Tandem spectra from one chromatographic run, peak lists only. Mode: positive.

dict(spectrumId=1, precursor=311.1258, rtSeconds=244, mz_values=np.array([85.0571,85.0954,99.0743,109.0979,137.0729,137.0963,142.9341,149.0921,151.0740,153.0928,155.0669,155.1040,166.1283,169.1194,170.1250,176.1128,183.1392,196.1317,229.1490,265.2157,271.1386,277.2161,291.1962,293.1945,294.2139,295.2252,309.2373,311.1255]), intensity_values=np.array([9,14,8,15,8,9,13,11,7,7,7,25,12,8,8,12,8,8,10,10,9,14,22,13,9,17,12,100]))

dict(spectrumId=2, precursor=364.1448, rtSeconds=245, mz_values=np.array([85.0665,93.0658,121.0967,126.0491,139.0701,149.0572,154.9281,155.1082,187.1503,195.0913,195.1252,196.1104,209.0819,209.1258,229.0697,231.9879,243.1468,264.1389,271.2037,315.1993,317.2243,319.2501,320.9859,323.1315,329.2400,341.1318,347.2645,359.1368]), intensity_values=np.array([23,38,29,22,32,31,37,28,23,23,25,24,24,28,28,25,23,32,23,25,24,23,24,32,24,100,51,55]))

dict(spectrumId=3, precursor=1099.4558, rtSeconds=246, mz_values=np.array([213.1155,245.1057,311.1209,417.2508,443.3472,478.2744,493.2848,538.2874,599.3329,740.3266,799.3602,800.3646,859.3677,860.3721,861.3636,919.4005,920.4095,979.4125,980.4035,981.4343,1019.4164,1039.4357,1039.7942,1040.4344,1041.4426,1095.4923,1097.4589,1099.4523]), intensity_values=np.array([1,1,1,1,1,1,1,1,2,1,1,1,3,1,1,2,2,5,2,1,1,11,1,4,1,2,2,100]))

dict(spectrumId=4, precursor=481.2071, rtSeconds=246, mz_values=np.array([97.0968,125.0965,135.0755,139.0757,153.0667,163.0699,173.0976,194.1273,209.1186,212.1299,223.0951,241.1199,255.1804,326.1510,331.2009,337.1921,343.1696,417.2617,421.1729,422.1887,444.3288,449.2950,461.3095,461.3479,463.2972,479.1781,479.2637,481.2019]), intensity_values=np.array([12,7,7,9,7,19,8,7,8,7,7,7,8,8,7,9,10,7,8,13,7,7,8,8,7,7,16,100]))

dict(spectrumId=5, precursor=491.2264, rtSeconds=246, mz_values=np.array([145.0977,147.1131,149.0572,158.1089,211.0994,213.1279,223.1995,261.1021,268.1643,270.0645,271.1176,275.1297,279.2196,305.1100,312.1562,332.2005,334.1035,335.1098,349.2000,363.3054,375.1467,376.1487,385.2040,442.7288,488.2288,488.3339,489.2878,491.2275]), intensity_values=np.array([5,6,5,8,5,6,6,8,5,5,14,5,5,6,5,5,22,5,5,5,5,5,8,5,6,19,12,100]))

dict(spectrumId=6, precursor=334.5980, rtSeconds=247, mz_values=np.array([105.0293,149.0568,150.0600,151.0607,179.0009,197.0105,215.0173,267.0516,273.0719,285.0648]), intensity_values=np.array([24,100,34,2,4,8,6,5,3,9]))

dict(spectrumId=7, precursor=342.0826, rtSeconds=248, mz_values=np.array([105.0289,106.0321,149.0570,149.1020,150.0455,151.0645,163.0741,182.9701,194.9688,196.9521,200.9823,212.9812,220.9895,230.9901,239.0004,265.0125,267.0179,269.0145,281.0284,283.0261,284.0265,285.0298,287.0208,307.2294,325.2359,340.1175,340.2555,342.0816]), intensity_values=np.array([96,9,100,3,3,2,16,5,2,4,3,6,7,2,24,17,4,3,12,94,10,10,4,2,3,7,2,23]))

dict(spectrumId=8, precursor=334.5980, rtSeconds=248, mz_values=np.array([105.0296,149.0564,150.0611,151.0667,160.9890,179.0011,197.0113,215.0208,249.0398,267.0547,273.0771,282.0822,285.0653]), intensity_values=np.array([22,100,25,2,4,7,9,7,2,6,2,2,7]))

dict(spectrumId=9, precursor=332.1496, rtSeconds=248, mz_values=np.array([105.0291,149.0567,150.0601]), intensity_values=np.array([11,100,9]))

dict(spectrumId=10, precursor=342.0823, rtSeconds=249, mz_values=np.array([105.0286,106.0319,127.1194,149.0568,155.1425,163.0713,182.9769,196.9533,196.9875,199.0527,200.9721,212.9873,238.9995,249.2109,251.2807,265.0151,266.0168,267.0209,281.0272,283.0251,284.0222,285.0194,304.2712,305.2065,340.1086,340.2454,340.3468,342.0858]), intensity_values=np.array([81,9,11,100,4,33,12,6,5,4,5,9,16,4,5,20,4,5,18,86,20,8,4,4,17,7,4,29]))

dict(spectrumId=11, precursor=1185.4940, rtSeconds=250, mz_values=np.array([443.2563,503.2772,623.1021,765.3615,865.3904,885.3616,885.4177,945.3647,945.4326,946.4175,1005.4156,1005.4703,1006.4347,1007.4396,1057.6312,1062.3363,1065.4504,1066.4548,1067.4668,1068.4369,1125.4672,1126.4637,1127.4553,1127.6256,1128.4899,1176.2296,1181.5441,1185.4904]), intensity_values=np.array([1,1,1,1,1,1,1,1,1,1,3,1,1,1,1,1,3,3,1,1,7,3,1,1,1,1,1,100]))

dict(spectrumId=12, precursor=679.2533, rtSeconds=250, mz_values=np.array([133.0923,177.1254,191.7952,258.0921,337.1059,337.2404,337.2758,338.1109,363.1201,363.2152,364.1163,364.2192,365.1366,365.2314,366.1378,367.1973,367.2451,381.1295,381.1830,441.2714,445.2419,647.3314,661.4808,675.3347,677.3450,677.4428]), intensity_values=np.array([2,2,2,2,64,2,2,14,8,2,2,5,100,9,19,3,6,3,3,2,2,2,2,2,3,15]))

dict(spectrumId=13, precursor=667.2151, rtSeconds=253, mz_values=np.array([233.0766,334.2050,335.2151,337.1043,337.2325,338.1100,339.1105,339.2519,351.2158,353.0993,353.1929,373.2237,664.3604,665.3443,665.3894]), intensity_values=np.array([2,2,4,100,6,22,3,7,3,12,2,3,3,3,3]))

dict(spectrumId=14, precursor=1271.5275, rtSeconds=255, mz_values=np.array([219.1152,234.1238,469.2706,589.3171,636.0836,758.6357,809.9343,851.3782,916.4484,972.4240,975.4391,1031.4496,1032.4370,1091.4728,1092.4694,1093.4711,1135.8809,1151.4884,1151.6208,1152.4901,1208.9093,1211.5150,1212.3894,1212.5153,1212.7007,1213.5004,1268.5675,1271.5295]), intensity_values=np.array([1,1,1,1,1,1,1,1,1,1,1,2,1,2,2,1,1,3,1,2,1,8,1,4,1,2,1,100]))

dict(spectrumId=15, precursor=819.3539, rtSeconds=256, mz_values=np.array([99.0041,281.2187,309.2142,377.2220,413.2499,427.2707,434.2331,459.2118,461.2047,503.2814,511.3481,555.3535,563.3226,566.6492,577.3726,580.2669,628.2913,629.3012,639.2740,645.2522,699.3123,759.3264,786.4808,807.0828,815.4699,816.3826,816.9564,819.3500]), intensity_values=np.array([3,3,3,4,3,4,4,3,4,5,4,4,3,3,4,4,4,3,4,3,4,6,5,3,6,4,6,100]))

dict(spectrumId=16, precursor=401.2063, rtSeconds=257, mz_values=np.array([85.0300,143.0989,149.0602,159.1209,163.0814,182.1038,191.0724,203.1715,215.1276,217.1583,227.1271,241.1389,271.0811,275.1271,285.0749,323.2579,339.2742,344.1884,345.1453,345.1895,357.2454,377.0106,384.2376,385.2503,391.6952,399.2449,399.3074,401.2043]), intensity_values=np.array([2,2,3,2,3,2,3,2,2,2,2,2,3,2,2,2,2,2,7,2,2,2,2,3,2,3,2,100]))

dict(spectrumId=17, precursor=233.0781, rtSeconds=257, mz_values=np.array([95.0741,101.0181,102.0222,103.0271,124.1188,153.0900,157.0781,158.0854,159.1142,172.0913,179.1019,187.9982,197.0090,216.0638,233.0784]), intensity_values=np.array([3,37,14,3,4,2,5,2,2,3,3,3,2,3,100]))

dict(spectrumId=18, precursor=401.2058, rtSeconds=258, mz_values=np.array([105.0285,125.0651,127.1048,139.1072,149.0557,158.9870,163.0714,173.1314,177.1662,198.0558,213.0829,227.1290,233.1495,235.0962,235.1782,261.2246,301.1565,309.1286,336.2790,337.1048,345.1433,347.1305,357.1522,376.9804,393.9873,399.2437,399.3120,401.2065]), intensity_values=np.array([5,4,4,3,3,4,5,3,3,4,3,3,6,3,4,4,3,4,3,5,9,3,3,4,3,8,12,100]))

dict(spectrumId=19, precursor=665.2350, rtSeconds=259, mz_values=np.array([335.1220,335.2161,337.1031,337.2246,338.1088,351.1204,352.1235,357.1469,663.4291]), intensity_values=np.array([3,2,68,2,19,100,22,3,6]))

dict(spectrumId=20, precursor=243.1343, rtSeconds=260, mz_values=np.array([88.9608,95.0779,121.0990,125.0775,142.1239,166.1096,207.1354,226.1969,234.1058,241.2185,243.1356]), intensity_values=np.array([6,5,4,8,7,5,5,8,14,7,100]))

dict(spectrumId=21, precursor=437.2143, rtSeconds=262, mz_values=np.array([149.0504,155.0981,157.0985,180.9928,183.1074,183.1801,203.1781,263.2216,265.1866,271.2056,301.2866,302.1465,319.1860,347.2162,357.8497,365.1959,376.1283,381.1520,388.1628,403.3412,405.1536,417.2567,418.2669,433.2417,435.2271,435.2718,435.3012,437.2138]), intensity_values=np.array([4,4,4,5,4,4,5,4,5,6,5,4,5,4,4,4,4,8,4,5,6,5,4,7,8,7,12,100]))

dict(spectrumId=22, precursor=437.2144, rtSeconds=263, mz_values=np.array([93.0658,109.0271,109.0967,133.0645,141.0886,165.1620,171.0967,173.1315,175.1546,189.1286,221.1558,260.0391,279.1186,279.2402,349.1806,349.2146,378.2739,381.1736,405.1579,409.1641,417.3096,421.3413,424.1786,434.3246,435.0563,435.2743,435.3122,437.2169]), intensity_values=np.array([5,5,4,7,4,5,5,4,6,4,5,5,4,5,5,5,5,4,5,5,5,6,5,5,6,16,22,100]))

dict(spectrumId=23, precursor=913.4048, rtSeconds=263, mz_values=np.array([181.0994,225.1236,256.1336,284.1125,295.1679,313.1810,314.1768,355.1884,373.1989,415.2134,416.2178,422.2045,429.3529,437.2282,489.7077,507.1753,579.3569,597.3274,598.3466,599.3472,711.4588,853.3740,881.0151,909.5124,911.0217,911.4736,911.6080,913.4052]), intensity_values=np.array([6,6,4,4,4,4,4,6,4,14,6,5,4,5,4,4,8,4,4,5,4,14,5,5,7,5,5,100]))

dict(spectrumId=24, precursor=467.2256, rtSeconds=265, mz_values=np.array([123.0409,175.1142,180.0804,181.1237,204.1466,227.1966,261.0990,279.1602,293.1680,296.2190,309.2174,317.1085,332.1451,339.2362,394.2833,407.2022,407.2811,415.3248,429.2527,445.9229,449.3288,451.3369,464.3270,465.2063,465.2661,465.2908,465.3246,467.2237]), intensity_values=np.array([10,9,12,23,9,14,13,10,14,9,9,9,11,9,9,16,10,9,12,9,11,17,10,12,12,13,30,100]))

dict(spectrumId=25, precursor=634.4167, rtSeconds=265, mz_values=np.array([121.0601,133.0786,142.0821,143.1072,154.0843,163.0828,172.0963,175.1066,233.1871,293.2055,365.1355,366.1412,367.1413,424.3468,436.3402,437.3431,454.3522,455.3544,472.3570,473.3588,494.2700,519.2953,616.4027,617.4123,631.3421,631.4000,632.3743,632.8697]), intensity_values=np.array([3,4,6,3,21,5,3,3,3,6,100,15,5,6,4,4,64,13,5,4,3,3,6,4,8,3,15,15]))

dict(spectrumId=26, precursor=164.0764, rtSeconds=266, mz_values=np.array([91.0488,105.0290,106.0300,164.0756]), intensity_values=np.array([2,100,4,40]))

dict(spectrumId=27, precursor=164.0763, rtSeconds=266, mz_values=np.array([105.0290,106.0321,164.0763]), intensity_values=np.array([100,8,36]))

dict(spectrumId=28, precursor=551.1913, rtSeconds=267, mz_values=np.array([105.0300,149.0569,150.0605,163.0732,193.0843,194.0895,221.1088,341.0979,548.3760,549.3398]), intensity_values=np.array([3,100,15,3,40,5,2,5,7,8]))

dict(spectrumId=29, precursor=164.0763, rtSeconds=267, mz_values=np.array([77.0331,105.0291,106.0336,145.0603,148.0375,149.0898,164.0770]), intensity_values=np.array([4,100,9,6,6,5,24]))

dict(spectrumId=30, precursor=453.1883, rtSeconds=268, mz_values=np.array([139.0463,145.1216,159.1125,163.0744,163.1327,165.1234,171.1174,191.0836,219.1335,230.1826,247.2052,273.1652,274.1652,287.2731,291.1814,306.1804,309.1702,323.0050,335.1964,335.2577,409.3183,417.2330,433.3325,435.3045,437.3396,451.2136,451.3057,453.1886]), intensity_values=np.array([1,2,1,1,1,1,1,1,1,1,1,1,1,1,2,1,1,1,1,1,1,1,1,1,2,1,2,100]))

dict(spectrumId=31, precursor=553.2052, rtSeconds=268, mz_values=np.array([85.0939,89.0525,102.0532,105.0291,124.0738,133.0790,146.0907,149.0552,150.0661,166.0873,193.0863,213.1060,227.1313,261.1138,333.0970,334.1014,431.1669,493.2437,549.3731,549.8118,550.0657,550.3215,550.3661,551.0567,551.3209,551.5685,551.6530,553.2052]), intensity_values=np.array([1,2,1,1,1,3,2,12,1,2,3,1,3,1,6,1,2,1,1,1,1,4,2,1,16,8,5,100]))

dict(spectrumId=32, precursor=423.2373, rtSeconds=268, mz_values=np.array([121.0607,127.0707,155.1002,169.0439,175.1151,180.1626,180.9841,205.1999,227.1985,235.1777,254.0941,259.2211,265.2496,267.0284,275.1776,288.0779,297.2420,305.2064,322.3111,337.2768,349.1648,383.1577,408.3059,420.9231,421.1604,421.1995,421.2646,423.2324]), intensity_values=np.array([10,10,9,11,9,9,22,9,11,10,9,14,17,9,13,11,11,10,54,9,12,10,9,9,16,10,14,100]))

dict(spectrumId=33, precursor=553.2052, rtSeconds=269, mz_values=np.array([89.0540,102.0644,124.0793,133.0835,143.1037,144.0725,149.0568,166.0912,193.0835,199.1235,227.1281,255.2300,293.2095,311.1973,333.0937,334.0869,388.3056,389.3147,431.1697,537.3448,549.8140,550.0601,550.3276,550.6382,551.3218,551.5709,551.6583,553.2048]), intensity_values=np.array([2,1,1,2,1,1,2,1,1,1,1,1,1,1,4,1,3,1,3,1,1,2,2,1,12,4,8,100]))

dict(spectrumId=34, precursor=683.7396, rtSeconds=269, mz_values=np.array([89.0545,127.1457,133.0822,144.0766,165.0900,177.1114,199.1199,210.1173,221.1405,232.1292,243.1529,247.2057,291.2294,333.2134,333.7163,337.1065,338.1098,365.1367,366.1375,367.1399,407.1987,451.2311,495.2516,680.4618,681.3989,681.7449,682.0814,683.7357]), intensity_values=np.array([6,3,12,6,3,7,3,5,4,3,3,4,3,3,3,8,6,17,13,3,3,3,3,8,8,18,22,100]))

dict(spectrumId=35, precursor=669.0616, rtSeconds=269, mz_values=np.array([85.0970,89.0546,121.0637,127.1423,133.0819,144.0755,166.0883,168.1046,177.1113,188.1026,210.1141,221.1371,247.2063,254.1442,265.1677,291.2339,333.2176,363.1815,451.2322,495.2571,661.4001,665.4271,666.4192,666.7160,666.9044,667.0718,667.4046,669.0613]), intensity_values=np.array([4,5,4,2,6,6,6,3,10,3,4,4,3,3,2,5,4,3,4,4,3,4,5,8,3,26,17,100]))

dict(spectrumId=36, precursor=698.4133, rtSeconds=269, mz_values=np.array([87.0406,89.0547,133.0810,144.0736,166.0907,177.1093,188.1031,210.1191,221.1396,232.1284,254.1426,276.1566,335.1689,353.1799,355.2306,399.1791,407.2114,451.2265,495.2540,677.3123,690.7524,695.1075,695.4066,696.0672,696.3387,696.4150,696.7562,698.4103]), intensity_values=np.array([3,8,7,4,4,8,8,4,5,6,3,4,4,3,3,5,4,6,6,4,3,3,3,11,3,22,20,100]))

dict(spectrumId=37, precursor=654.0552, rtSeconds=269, mz_values=np.array([87.0396,89.0543,124.0777,133.0837,144.0763,166.0883,175.0946,177.1079,188.1006,210.1162,221.1365,232.1229,243.1494,247.2046,276.1547,291.2295,335.1699,337.1065,338.1058,353.1775,365.1371,407.2046,451.2289,495.2558,647.0500,652.0410,652.3942,654.0491]), intensity_values=np.array([3,16,3,16,9,8,3,10,4,4,5,3,6,6,4,4,6,11,4,11,8,5,4,3,3,6,23,100]))

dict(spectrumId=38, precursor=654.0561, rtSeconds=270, mz_values=np.array([85.0959,89.0535,102.0640,133.0822,144.0728,146.0890,155.0975,166.0880,177.1094,188.1015,199.1275,210.1144,212.1382,221.1377,247.2037,254.1400,291.2308,311.2031,333.2106,365.1311,407.2073,451.2334,495.2493,647.0558,651.4153,652.0377,652.3936,654.0511]), intensity_values=np.array([5,10,6,13,5,5,7,17,14,6,4,6,4,5,4,4,5,5,4,5,5,6,5,6,5,11,18,100]))

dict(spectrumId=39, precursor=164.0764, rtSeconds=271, mz_values=np.array([91.0498,105.0290,106.0329,164.0763]), intensity_values=np.array([2,100,12,35]))

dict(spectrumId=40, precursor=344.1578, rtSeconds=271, mz_values=np.array([105.0291,163.0731,164.0764]), intensity_values=np.array([15,100,11]))

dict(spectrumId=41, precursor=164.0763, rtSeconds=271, mz_values=np.array([105.0290,106.0329,164.0761]), intensity_values=np.array([100,10,36]))

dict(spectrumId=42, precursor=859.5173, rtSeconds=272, mz_values=np.array([87.0382,89.0546,121.0592,131.0664,133.0833,155.0982,166.0888,177.1097,188.1018,210.1163,219.1164,221.1377,232.1286,243.1508,247.2047,265.1672,291.2324,335.2609,816.4631,826.5096,827.0139,848.5342,849.0263,855.5701,856.5074,857.0324,857.5344,859.5125]), intensity_values=np.array([1,3,1,1,5,1,2,4,1,1,1,3,1,1,3,1,3,1,2,2,1,1,1,1,3,17,17,100]))

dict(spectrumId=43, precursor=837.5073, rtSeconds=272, mz_values=np.array([87.0384,89.0551,117.0863,127.1457,131.0684,133.0826,144.0734,166.0865,175.0961,177.1107,199.1228,210.1163,221.1371,232.1309,243.1483,247.2055,265.1657,291.2309,335.2563,407.2031,451.2327,804.5032,804.9954,827.0130,834.4932,835.0215,835.5239,837.4996]), intensity_values=np.array([1,3,1,1,1,8,1,2,1,6,1,1,4,1,1,2,1,4,2,1,1,1,1,1,4,20,19,100]))

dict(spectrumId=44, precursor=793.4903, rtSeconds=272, mz_values=np.array([85.0950,87.0392,89.0543,117.0872,124.0763,127.1457,131.0667,133.0820,146.0905,155.0959,165.0890,175.0950,177.1103,199.1240,209.1145,221.1377,243.1502,247.2056,265.1643,291.2312,292.2377,309.1916,335.2588,782.4797,782.9858,790.4641,790.9955,791.4949]), intensity_values=np.array([7,9,31,8,7,6,9,52,7,9,10,12,36,16,7,30,17,16,19,25,8,12,8,8,7,23,100,93]))

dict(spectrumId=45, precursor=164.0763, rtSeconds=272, mz_values=np.array([105.0290,106.0326,164.0766]), intensity_values=np.array([100,12,32]))

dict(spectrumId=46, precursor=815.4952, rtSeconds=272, mz_values=np.array([87.0387,89.0550,117.0882,124.0781,133.0826,155.0997,166.0892,175.0951,177.1106,188.1021,199.1250,221.1379,243.1519,247.2041,265.1622,287.1779,291.2307,292.2336,309.1920,311.1985,335.2583,451.2293,782.4848,782.9855,812.4776,813.0053,813.5086,815.4869]), intensity_values=np.array([2,5,1,1,9,1,2,1,7,2,2,4,2,3,3,1,4,1,1,1,1,1,2,2,6,16,15,100]))

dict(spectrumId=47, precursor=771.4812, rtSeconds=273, mz_values=np.array([87.0394,89.0537,117.0863,121.0618,124.0768,127.1444,131.0659,133.0826,146.0906,155.0961,165.0895,168.1053,175.0934,177.1109,188.1021,199.1242,219.1214,221.1362,243.1522,247.2039,265.1645,291.2308,292.2336,335.2557,353.2170,768.4532,768.9792,769.4814]), intensity_values=np.array([11,43,8,7,12,7,8,72,11,14,9,8,10,57,10,21,8,35,27,25,28,33,13,8,9,34,100,75]))

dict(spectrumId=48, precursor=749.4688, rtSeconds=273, mz_values=np.array([87.0392,89.0545,117.0877,121.0616,124.0779,127.1446,131.0675,133.0829,146.0906,155.0967,165.0879,175.0943,177.1104,199.1249,221.1364,243.1511,247.2053,265.1654,287.1754,291.2320,292.2354,309.1924,335.2572,353.2180,738.9661,746.4395,746.9650,747.4716]), intensity_values=np.array([18,49,9,9,13,10,12,80,13,20,11,12,79,19,58,35,22,29,10,41,9,9,14,10,9,37,100,83]))

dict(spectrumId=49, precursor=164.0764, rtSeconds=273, mz_values=np.array([105.0293,106.0328,164.0764]), intensity_values=np.array([100,12,38]))

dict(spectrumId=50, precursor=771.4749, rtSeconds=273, mz_values=np.array([85.0956,87.0398,89.0544,124.0765,131.0675,133.0831,146.0926,155.0959,166.0879,175.0952,177.1102,188.1006,199.1218,221.1376,232.1293,243.1496,247.2035,265.1654,291.2326,309.1916,407.2059,738.4491,738.9626,760.4709,760.9753,768.4492,768.9782,769.4805]), intensity_values=np.array([10,9,39,12,9,67,9,12,8,15,35,12,15,37,7,19,18,21,39,7,8,10,10,7,8,42,100,73]))

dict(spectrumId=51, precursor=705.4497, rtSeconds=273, mz_values=np.array([133.0830,177.1102,365.1364,366.1397,702.9401]), intensity_values=np.array([4,3,100,21,2]))

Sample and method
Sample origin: Homo sapiens
Instrument: maXis
Clinical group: healthy
Material: skin
Title: DrugMetabolism
